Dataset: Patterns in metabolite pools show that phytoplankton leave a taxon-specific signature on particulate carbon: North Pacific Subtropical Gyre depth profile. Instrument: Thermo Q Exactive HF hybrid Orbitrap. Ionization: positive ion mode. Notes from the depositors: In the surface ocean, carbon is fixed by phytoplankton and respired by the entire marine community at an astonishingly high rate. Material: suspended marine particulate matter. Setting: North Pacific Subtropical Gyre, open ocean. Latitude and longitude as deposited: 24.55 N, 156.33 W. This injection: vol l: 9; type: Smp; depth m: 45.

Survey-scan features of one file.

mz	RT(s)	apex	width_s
276.036	110	4.3e4	6
246.170	110	3.1e5	4
110.522	110	1.1e5	3
121.029	110	4.6e4	11
167.068	110	5.4e4	6
139.112	111	6.6e4	169
190.050	111	4.2e4	6
127.051	111	1.8e5	3
210.998	111	1.5e5	8
167.034	111	1.1e5	8
147.540	111	8.0e4	3
171.102	111	5.7e4	6
151.112	111	4.7e4	28
241.217	111	4.5e4	30
133.076	111	4.0e4	2
224.012	111	4.0e4	9
259.100	112	1.1e5	4
278.160	112	4.5e4	2
142.134	112	4.0e4	2
123.056	113	1.8e5	4
385.111	113	1.4e5	3
157.086	113	7.3e4	3
195.138	113	4.4e4	6
209.154	113	4.1e4	17
407.093	113	8.9e4	3
180.575	114	7.8e4	7
171.102	114	4.9e4	3
151.098	114	3.9e4	11
245.161	115	4.5e4	3
208.116	115	6.0e5	3
191.090	115	4.5e5	3
325.140	115	5.1e4	3
132.081	115	4.4e4	3
259.116	116	1.5e5	3
227.079	116	9.0e4	3
275.147	116	7.5e4	3
221.092	116	5.1e4	2
146.060	116	1.5e5	3
110.522	116	1.4e5	7
159.092	116	7.0e4	3
144.081	116	6.0e4	4
209.120	116	5.8e4	3
203.082	116	4.7e4	3
130.065	116	5.1e4	4
124.042	117	5.3e5	6
99.014	117	4.6e4	37
183.102	117	7.6e4	23
227.176	117	6.0e4	3
165.091	117	4.4e4	12
127.050	118	1.8e5	2
123.056	118	1.9e5	4
94.547	118	2.2e5	19
157.086	118	5.8e4	2
173.081	119	6.2e4	17
127.050	120	1.5e5	3
246.170	120	1.0e5	4
245.136	120	4.1e4	3
124.042	121	5.0e5	8
180.575	121	7.4e4	7
343.714	121	4.9e4	3
157.086	121	7.5e4	2
183.988	121	7.3e4	2
171.102	121	6.1e4	7
224.012	121	5.5e4	9
159.102	121	5.5e4	4
196.126	121	4.7e4	6
173.117	121	3.9e4	3
193.013	122	8.9e4	3
254.988	122	4.4e4	4
94.546	122	2.0e5	6
110.522	122	1.3e5	6
127.050	123	1.4e5	2
139.982	123	7.6e4	190
129.055	123	5.3e4	4
185.117	123	4.4e4	5
97.515	123	4.2e4	10
214.115	123	6.3e4	6
99.513	123	5.8e4	33
126.972	123	4.2e4	99
216.096	124	1.5e5	16
150.085	124	5.0e4	5
157.086	124	6.8e4	4
295.139	124	5.9e4	4
347.132	124	5.0e4	3
303.142	125	6.2e4	3
317.121	125	3.3e5	4
327.202	125	2.3e5	4
372.260	125	1.5e5	4
340.197	125	1.2e5	3
312.166	125	7.3e4	4
210.998	125	5.4e4	3
167.034	125	5.2e4	4
333.152	125	6.2e5	4
349.184	125	3.5e5	4
344.228	125	3.5e5	4
328.197	125	1.5e5	4
171.102	125	4.8e4	2
356.228	126	1.2e5	4
121.102	126	4.2e4	89
203.139	126	4.2e4	2
